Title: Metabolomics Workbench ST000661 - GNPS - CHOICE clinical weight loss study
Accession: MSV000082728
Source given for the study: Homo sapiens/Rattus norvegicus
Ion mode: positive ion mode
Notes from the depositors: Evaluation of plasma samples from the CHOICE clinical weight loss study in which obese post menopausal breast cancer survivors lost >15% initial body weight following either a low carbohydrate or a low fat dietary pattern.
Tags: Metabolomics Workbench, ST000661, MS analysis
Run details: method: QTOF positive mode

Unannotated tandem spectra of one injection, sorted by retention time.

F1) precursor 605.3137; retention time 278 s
217.0187 (8910), 308.9337 (568), 399.1524 (876), 411.0468 (8632), 481.0801 (507), 549.0986 (776), 549.1265 (866), 587.0521 (1119), 587.0681 (448), 605.3169 (9999)

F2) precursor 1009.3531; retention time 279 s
195.0365 (2798), 371.0562 (3645), 389.0647 (4387), 603.0287 (357), 797.0787 (298), 897.2242 (3217), 897.2797 (421), 949.1818 (649), 953.2895 (1720), 1009.3593 (9999)

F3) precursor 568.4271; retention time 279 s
104.1084 (381), 119.0850 (407), 138.1011 (438), 145.0986 (899), 185.1312 (677), 199.1461 (878), 338.2658 (1030), 476.3578 (950), 476.3788 (1493), 568.4297 (9999)

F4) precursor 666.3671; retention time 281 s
223.0527 (232), 335.1766 (271), 433.1549 (341), 453.1226 (354), 509.1870 (1225), 565.2485 (876), 621.3124 (9999), 666.3703 (9408)

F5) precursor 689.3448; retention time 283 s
69.0480 (1169), 69.0544 (315), 69.0636 (153), 511.1976 (277), 629.3232 (460), 629.3520 (205), 643.2941 (3008), 643.3213 (259), 689.3471 (9999)

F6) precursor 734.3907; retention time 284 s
113.0725 (461), 114.0940 (1027), 215.1351 (303), 223.0486 (493), 509.1774 (812), 509.2042 (419), 621.3137 (9999), 720.2945 (443), 734.3931 (5942)

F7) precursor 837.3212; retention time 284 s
217.0171 (2320), 643.2921 (9999), 837.3250 (7782)

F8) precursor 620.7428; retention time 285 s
215.1444 (550), 223.0520 (2138), 271.2074 (1847), 279.1111 (1855), 335.1789 (2529), 377.0984 (873), 433.1550 (1315), 453.1183 (2842), 509.1837 (9999), 565.2475 (9174)

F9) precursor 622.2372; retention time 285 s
223.0520 (2283), 279.1162 (1657), 335.1770 (1739), 336.1806 (1607), 453.1247 (2074), 454.1263 (2797), 509.1862 (5259), 510.1902 (9999), 565.2484 (2545), 566.2525 (7950)

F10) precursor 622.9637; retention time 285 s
223.0523 (2466), 279.1152 (1549), 335.1788 (1133), 336.1786 (1647), 453.1217 (1362), 454.1238 (2772), 509.1848 (2520), 510.1890 (9999), 565.2513 (1452), 566.2506 (6849)

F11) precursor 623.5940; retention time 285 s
223.0523 (1649), 224.0555 (1459), 280.1184 (1353), 336.1810 (1235), 454.1267 (1872), 455.1294 (2507), 510.1890 (4933), 511.1921 (9999), 566.2505 (1851), 567.2545 (7698)

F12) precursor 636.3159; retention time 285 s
223.0522 (2912), 241.0739 (2763), 272.2218 (4079), 279.1143 (3967), 442.0081 (2912), 455.1299 (3586), 510.1952 (5361), 511.1910 (9999), 618.0004 (3689), 623.3107 (5434)

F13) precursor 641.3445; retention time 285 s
280.1182 (370), 337.1863 (386), 455.1327 (643), 510.1903 (546), 511.1917 (1506), 512.1933 (1759), 568.2563 (1022), 623.3215 (1660), 624.3232 (9999), 641.3461 (1616)

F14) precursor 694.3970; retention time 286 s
74.1075 (1113), 509.1809 (3078), 565.2445 (1878), 579.5119 (1037), 579.5363 (4716), 621.3169 (9999), 622.3015 (1792), 644.2842 (1640), 644.3099 (3593), 694.3939 (5732)

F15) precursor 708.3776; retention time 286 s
88.0773 (1316), 225.0616 (79), 272.0190 (87), 357.0745 (150), 375.0892 (136), 431.0833 (146), 509.1889 (79), 621.3054 (1255), 690.3207 (370), 708.3796 (9999)

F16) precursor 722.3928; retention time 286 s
102.0937 (275), 102.1317 (228), 335.1697 (268), 453.1299 (223), 509.1857 (1059), 565.2463 (473), 565.2716 (299), 621.3101 (9999), 722.3900 (3152)

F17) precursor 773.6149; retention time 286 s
153.1058 (283), 153.1371 (377), 184.0720 (3667), 621.3165 (759), 643.2952 (193), 755.6093 (628), 773.6193 (9999)

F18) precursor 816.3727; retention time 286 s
116.9686 (879), 195.0362 (9999), 196.0405 (1962)

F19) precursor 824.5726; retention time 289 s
184.0739 (1875), 491.3690 (274), 704.3037 (197), 764.4657 (319), 765.5361 (399), 771.6169 (561), 789.6296 (209), 806.5675 (2683), 821.9811 (142), 824.5792 (9999)

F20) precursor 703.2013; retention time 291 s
184.0756 (9336), 223.0578 (7636), 342.0227 (9999), 355.0688 (5743), 372.1030 (9101), 429.0995 (5700), 445.1255 (3526), 446.1284 (4569), 448.9943 (4374), 509.1891 (6213)

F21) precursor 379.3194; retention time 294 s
71.0905 (310), 101.0613 (509), 116.9687 (299), 149.0234 (9999), 195.0361 (321), 214.9530 (2024), 257.0033 (738), 261.1504 (446), 319.0049 (493), 379.3191 (8246)

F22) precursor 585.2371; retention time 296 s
116.9690 (1618), 195.0356 (5224), 196.0388 (1745), 197.0454 (2624), 348.9609 (1398), 371.0553 (1442), 372.0534 (2885), 373.0647 (2408), 524.9860 (9999), 566.9503 (2375)

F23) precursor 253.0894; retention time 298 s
59.0642 (3935), 88.9362 (230), 114.9549 (290), 116.9680 (7695), 134.9776 (787), 195.0358 (9999), 253.0901 (1089)

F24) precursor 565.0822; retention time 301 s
116.9689 (513), 195.0358 (2558), 268.9512 (401), 310.9969 (510), 329.0063 (1390), 353.0435 (349), 371.0544 (9999), 565.0797 (820)

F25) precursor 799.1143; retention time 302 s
184.0742 (618), 217.0174 (6845), 411.0480 (9999), 587.0519 (5859), 605.0638 (2062), 605.0892 (2683), 697.5349 (946), 702.0084 (776), 781.0783 (3388), 799.1113 (3567)

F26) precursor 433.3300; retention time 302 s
71.0892 (2273), 85.1038 (2729), 116.9715 (2800), 149.0237 (9999), 195.0368 (9740), 238.0871 (2527), 238.9976 (5883), 239.0921 (2411), 275.1635 (2455), 433.3283 (9789)

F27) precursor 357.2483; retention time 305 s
118.9206 (1359), 136.9326 (530), 162.9479 (7680), 236.2344 (870), 239.1491 (350), 338.9701 (1251), 348.2458 (4650), 357.2513 (9999)

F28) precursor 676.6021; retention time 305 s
125.0004 (375), 184.0740 (9999), 185.0765 (2341), 658.5372 (398), 674.4093 (221)

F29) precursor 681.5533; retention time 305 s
184.0757 (2812), 185.0790 (550), 468.4757 (561), 498.4862 (1140), 509.1847 (824), 565.2505 (594), 621.3124 (2697), 622.4785 (3020), 639.3182 (374), 681.5508 (9999)

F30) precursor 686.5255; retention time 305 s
184.0737 (1036), 413.2641 (555), 440.8014 (1261), 492.4935 (1695), 514.4597 (1485), 622.4849 (613), 656.9962 (839), 675.5469 (2534), 677.5215 (710), 686.5297 (9999)

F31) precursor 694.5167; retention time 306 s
236.2361 (127), 448.7850 (242), 474.4668 (1291), 492.4781 (912), 579.5372 (1103), 624.4031 (155), 628.4071 (156), 654.4180 (607), 664.9822 (1049), 694.5178 (9999)

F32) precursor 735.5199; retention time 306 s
184.0744 (1606), 484.4509 (995), 514.4517 (1941), 638.4538 (1714), 675.9781 (1357), 676.5436 (3625), 677.5458 (5312), 697.5191 (3484), 705.5125 (2273), 735.5234 (9999)

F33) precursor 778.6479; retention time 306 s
104.1086 (911), 184.0737 (2680), 503.2885 (115), 698.5168 (204), 778.6417 (9999)

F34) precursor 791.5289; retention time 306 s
184.0706 (371), 416.1799 (319), 474.4657 (511), 492.4682 (260), 638.4544 (741), 664.9716 (202), 694.5184 (9999), 698.5243 (826), 791.5397 (1523)

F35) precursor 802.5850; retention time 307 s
184.0730 (3717), 444.2079 (275), 608.4612 (4645), 608.4981 (282), 638.4504 (1095), 697.5161 (886), 697.5389 (905), 705.5153 (650), 784.5920 (6875), 802.5858 (9999)

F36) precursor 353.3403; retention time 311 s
69.0729 (1363), 127.0863 (814), 146.8725 (1830), 148.8880 (3364), 195.0369 (1238), 232.9836 (8964), 250.9958 (1144), 293.0049 (9999), 294.0196 (788), 311.0149 (1332)

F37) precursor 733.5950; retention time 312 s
124.9998 (117), 184.0738 (3503), 465.3426 (141), 465.3543 (212), 673.4437 (246), 675.5446 (1871), 715.5674 (289), 715.6163 (88), 731.2529 (319), 733.5862 (9999)

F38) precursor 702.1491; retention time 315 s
86.0982 (287), 125.0007 (564), 184.0734 (9999), 683.5442 (461)

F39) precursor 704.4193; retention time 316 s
125.0024 (246), 184.0736 (9999), 185.0763 (3385), 186.0783 (2038), 187.0731 (231), 685.5605 (350), 686.5743 (247)

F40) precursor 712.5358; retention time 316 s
184.0741 (2146), 500.4690 (235), 500.4883 (627), 518.4890 (1555), 518.5215 (399), 664.4610 (572), 683.0040 (274), 700.4814 (371), 701.5564 (1267), 712.5411 (9999)

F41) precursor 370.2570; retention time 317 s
136.9318 (224), 162.9473 (4643), 184.0741 (1559), 262.2518 (1794), 262.2681 (620), 361.2522 (3562), 370.2606 (9999)

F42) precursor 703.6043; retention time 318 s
125.0004 (227), 184.0734 (9999), 185.0765 (3157), 186.0779 (1421), 685.5555 (210)

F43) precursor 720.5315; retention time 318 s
184.0747 (584), 185.0784 (503), 262.2567 (333), 346.0163 (301), 461.7969 (189), 500.4811 (1015), 518.4991 (1286), 680.4340 (805), 691.0067 (1071), 720.5316 (9999)

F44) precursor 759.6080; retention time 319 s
184.0740 (4104), 701.5613 (9999)

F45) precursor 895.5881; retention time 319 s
184.0730 (1883), 683.5440 (263), 701.5566 (9999), 895.5909 (2232)

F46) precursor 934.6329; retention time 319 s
184.0760 (3175), 542.3010 (1817), 581.2361 (940), 693.3638 (4110), 701.5581 (2756), 731.4023 (2110), 749.4134 (1424), 749.4424 (2137), 805.5056 (739), 874.4633 (9999)

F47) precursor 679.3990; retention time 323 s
59.0612 (725), 59.0745 (227), 125.0034 (60), 184.0750 (1708), 185.0733 (365), 621.3259 (937), 677.4745 (419), 679.3945 (9999)

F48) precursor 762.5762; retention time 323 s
184.0726 (1434), 704.5251 (9999), 762.5748 (1754)

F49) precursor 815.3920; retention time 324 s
116.9711 (667), 195.0353 (9169), 411.0442 (574), 427.0110 (6699), 445.0231 (835), 603.0300 (8700), 621.0366 (9999), 621.3589 (677), 673.1120 (793), 797.0546 (6933)

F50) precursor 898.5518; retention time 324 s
184.0729 (1422), 704.5208 (9999), 898.5498 (3205)

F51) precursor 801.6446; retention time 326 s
184.0738 (3902), 185.0777 (351), 596.4739 (215), 617.4635 (289), 618.4545 (2247), 741.4435 (394), 742.4518 (2394), 742.4969 (351), 743.5521 (703), 801.6480 (9999)

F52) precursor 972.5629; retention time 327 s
184.0731 (1684), 778.4539 (370), 778.5385 (9999), 778.6122 (213), 804.5677 (307), 936.5298 (474), 972.5729 (3586)

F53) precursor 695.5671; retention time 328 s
124.9999 (147), 184.0730 (2400), 408.2667 (66), 482.4893 (262), 501.3757 (147), 512.5015 (1042), 580.5358 (2497), 636.4877 (2381), 689.5442 (86), 695.5692 (9999)

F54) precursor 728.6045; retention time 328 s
125.0004 (334), 184.0734 (9999), 185.0760 (1305), 669.4312 (312), 669.4537 (326), 710.5693 (431)

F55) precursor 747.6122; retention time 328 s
184.0735 (3906), 184.0991 (212), 575.5044 (551), 689.5579 (9999), 691.4550 (568), 747.6022 (4135)

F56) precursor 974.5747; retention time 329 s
184.0740 (1067), 780.5539 (9999), 974.5886 (3484)

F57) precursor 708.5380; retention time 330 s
86.0984 (72), 184.0755 (1437), 387.3040 (152), 488.4962 (853), 679.0029 (604), 708.5402 (9999)

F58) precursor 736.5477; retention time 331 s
184.0739 (4653), 450.2960 (214), 502.3263 (510), 547.4715 (899), 553.4755 (968), 595.4735 (1030), 677.4641 (657), 677.4993 (526), 730.5383 (541), 736.5438 (9999)

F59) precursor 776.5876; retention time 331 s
184.0729 (1139), 281.0515 (556), 355.0694 (1111), 371.1013 (1445), 429.0858 (633), 445.1219 (922), 571.4695 (936), 593.4526 (8765), 717.4445 (9999), 741.1908 (578)

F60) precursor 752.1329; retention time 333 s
450.2941 (1322), 547.4716 (2122), 569.4512 (6132), 693.4444 (9999), 730.5345 (1736), 731.5330 (2759), 732.5504 (1278), 750.1678 (1862), 750.5155 (1864), 750.5764 (1450)

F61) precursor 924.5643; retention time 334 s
184.0734 (1167), 730.5369 (9999), 924.5652 (2500)

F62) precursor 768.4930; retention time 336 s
162.9552 (233), 184.0742 (1365), 310.3087 (358), 585.4225 (129), 627.5333 (72), 709.4185 (1996), 766.0065 (60), 766.0751 (106), 766.1314 (75), 768.4952 (9999)

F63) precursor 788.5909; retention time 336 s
184.0738 (1603), 730.5368 (9999), 788.5913 (2934)

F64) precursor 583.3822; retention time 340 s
163.1158 (446), 195.0349 (2392), 219.1756 (9999), 329.0045 (317), 371.0553 (1778), 583.3823 (5273)

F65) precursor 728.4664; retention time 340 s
163.1108 (430), 184.0747 (9999), 185.0749 (687), 185.0821 (916), 203.1367 (480), 219.1753 (9077), 672.3953 (1455)

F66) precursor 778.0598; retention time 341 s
125.0016 (862), 184.0733 (9999), 417.2589 (274), 494.3293 (747), 502.3315 (301), 573.4935 (322), 718.4468 (360), 756.5488 (3071), 757.5634 (616), 778.0681 (687)

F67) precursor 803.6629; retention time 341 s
184.0727 (293), 203.1427 (239), 219.1748 (9999), 220.1784 (8007), 221.1809 (1947), 620.4716 (1169), 730.4690 (399), 744.4627 (1235), 786.5330 (2873)

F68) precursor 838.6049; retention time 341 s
184.0743 (1537), 502.3219 (215), 577.5140 (316), 578.5273 (572), 778.5223 (629), 780.5518 (9999), 838.6001 (1195)

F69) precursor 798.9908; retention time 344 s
124.9986 (431), 184.0731 (9999), 185.1674 (350), 217.0155 (900), 411.0463 (391), 597.4833 (472), 780.5449 (3247), 780.5822 (359), 798.9963 (1819)

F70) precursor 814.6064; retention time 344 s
184.0732 (1922), 631.4682 (517), 755.4634 (662), 756.5528 (9999), 814.5995 (1667)

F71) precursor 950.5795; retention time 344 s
184.0728 (1445), 756.5514 (9999), 950.5831 (2524)

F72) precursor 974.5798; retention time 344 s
184.0727 (1166), 780.5543 (9999), 974.5804 (2802)

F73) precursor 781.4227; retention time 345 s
125.0005 (414), 184.0739 (9999), 185.0769 (1490), 779.0847 (546)

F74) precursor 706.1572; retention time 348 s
86.0986 (249), 125.0010 (462), 184.0742 (9999), 185.0769 (3365), 186.0779 (1312), 687.5622 (291), 704.5761 (368)

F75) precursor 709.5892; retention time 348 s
184.0788 (402), 185.0768 (302), 186.0793 (325), 188.0802 (131), 496.5081 (1119), 520.5259 (603), 526.5192 (1759), 650.5101 (3047), 650.5533 (243), 709.5817 (9999)

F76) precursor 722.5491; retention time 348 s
184.0739 (206), 264.2669 (240), 280.2660 (304), 462.7996 (381), 502.4987 (1160), 520.5109 (929), 682.4578 (391), 693.0135 (773), 720.2418 (280), 722.5506 (9999)

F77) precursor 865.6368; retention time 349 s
86.0991 (415), 184.0746 (1267), 521.5146 (532), 522.5117 (338), 523.5262 (289), 794.5700 (1238), 806.5662 (372), 807.5742 (8134), 847.6201 (1119), 865.6435 (9999)

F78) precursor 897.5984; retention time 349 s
184.0736 (2204), 703.5738 (9999), 897.6013 (1221)

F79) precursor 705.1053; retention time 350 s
86.0990 (277), 125.0005 (578), 184.0738 (9999), 185.0766 (1747), 686.5694 (342), 702.3424 (228)

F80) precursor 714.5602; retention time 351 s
184.0727 (1601), 306.2797 (258), 502.4930 (201), 573.4874 (9999), 666.4920 (257), 703.5678 (264), 712.2413 (310)

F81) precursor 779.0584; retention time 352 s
124.9990 (599), 146.9877 (649), 184.0740 (9999), 595.4691 (6312), 595.4861 (1306), 719.4133 (1435), 719.4502 (3907), 719.4966 (1435), 756.5380 (491), 756.5590 (1962)

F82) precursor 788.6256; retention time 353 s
184.0733 (2468), 502.3286 (111), 577.5165 (91), 599.4987 (167), 605.5170 (102), 647.5037 (1249), 753.5298 (93), 770.6188 (139), 786.1224 (111), 788.6256 (9999)

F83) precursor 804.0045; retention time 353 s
184.0733 (9999), 185.0742 (587), 620.4855 (845), 743.4547 (589), 744.4663 (617), 745.4822 (2386), 745.5593 (4971), 782.5620 (1870), 783.5723 (3022), 784.5751 (950)

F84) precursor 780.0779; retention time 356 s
146.9833 (1117), 166.0844 (475), 184.0742 (9804), 185.0774 (1253), 574.4838 (4858), 595.4849 (450), 596.4786 (9999), 720.4487 (3708), 720.4832 (2473), 780.0670 (1030)

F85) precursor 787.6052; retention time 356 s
125.0018 (977), 184.0743 (9999), 185.0786 (950), 502.3297 (966), 599.5001 (616), 646.4861 (480), 729.5289 (510), 729.5867 (2414), 782.5706 (3267), 782.6102 (440)

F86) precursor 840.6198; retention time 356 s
184.0737 (1867), 782.5701 (9999), 840.6155 (2632)

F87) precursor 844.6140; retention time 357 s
184.0716 (1671), 252.2646 (444), 264.2696 (1023), 661.4248 (1198), 661.4866 (360), 782.5690 (1369), 785.4443 (5063), 785.5311 (392), 786.5647 (1307), 844.6191 (9999)

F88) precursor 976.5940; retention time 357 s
184.0736 (1153), 782.5688 (9999), 976.5917 (1457)

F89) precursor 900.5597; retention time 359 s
184.0738 (1617), 184.0914 (355), 623.5197 (308), 706.5424 (9999), 732.5386 (751), 754.5346 (593), 783.5624 (720), 840.5374 (447), 865.4826 (363), 900.5640 (3022)

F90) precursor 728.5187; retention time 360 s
86.1023 (504), 146.9842 (4278), 184.0722 (5415), 523.4809 (828), 523.5358 (828), 545.4623 (3350), 545.5123 (5491), 587.4866 (1754), 669.4427 (9999), 669.5022 (8422)

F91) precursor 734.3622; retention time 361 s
86.1008 (309), 125.0006 (940), 166.0649 (357), 184.0737 (9999), 185.0768 (1878), 186.0776 (415), 732.2250 (372), 732.5513 (2337)

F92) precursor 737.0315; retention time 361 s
184.0725 (9999), 185.0752 (7778), 186.0753 (1716), 186.0845 (687), 737.0336 (5123)

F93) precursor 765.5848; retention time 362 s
124.9998 (252), 184.0737 (7127), 185.0753 (1306), 338.2715 (556), 623.4974 (1156), 623.5440 (284), 624.5071 (9999), 763.1210 (471)

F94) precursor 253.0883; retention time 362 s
59.0637 (4182), 114.9530 (446), 116.9689 (7465), 134.9784 (796), 195.0358 (9999), 253.0875 (682)

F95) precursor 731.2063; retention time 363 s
86.0994 (247), 125.0027 (302), 184.0734 (9999), 185.0774 (1592)

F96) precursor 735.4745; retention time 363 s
125.0013 (444), 184.0735 (9999), 185.0768 (4322), 186.0778 (2481), 187.0798 (305), 733.2345 (506)

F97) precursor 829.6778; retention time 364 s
146.9821 (427), 184.0735 (681), 624.5066 (1066), 645.4861 (1363), 646.4891 (9446), 769.4803 (852), 770.4833 (9999), 826.9223 (479), 829.6779 (1629)

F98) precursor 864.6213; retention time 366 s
184.0738 (1418), 522.5247 (309), 540.5338 (443), 806.5695 (9999), 864.6248 (1329)

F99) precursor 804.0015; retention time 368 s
86.0976 (766), 125.0012 (330), 184.0732 (9999), 185.0774 (1034), 621.4882 (588), 744.4732 (429), 745.4764 (1431), 782.5482 (843), 782.5743 (1631), 783.5774 (1540)

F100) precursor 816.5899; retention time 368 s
184.0740 (3149), 758.5679 (8764), 783.5579 (428), 816.5929 (9999)
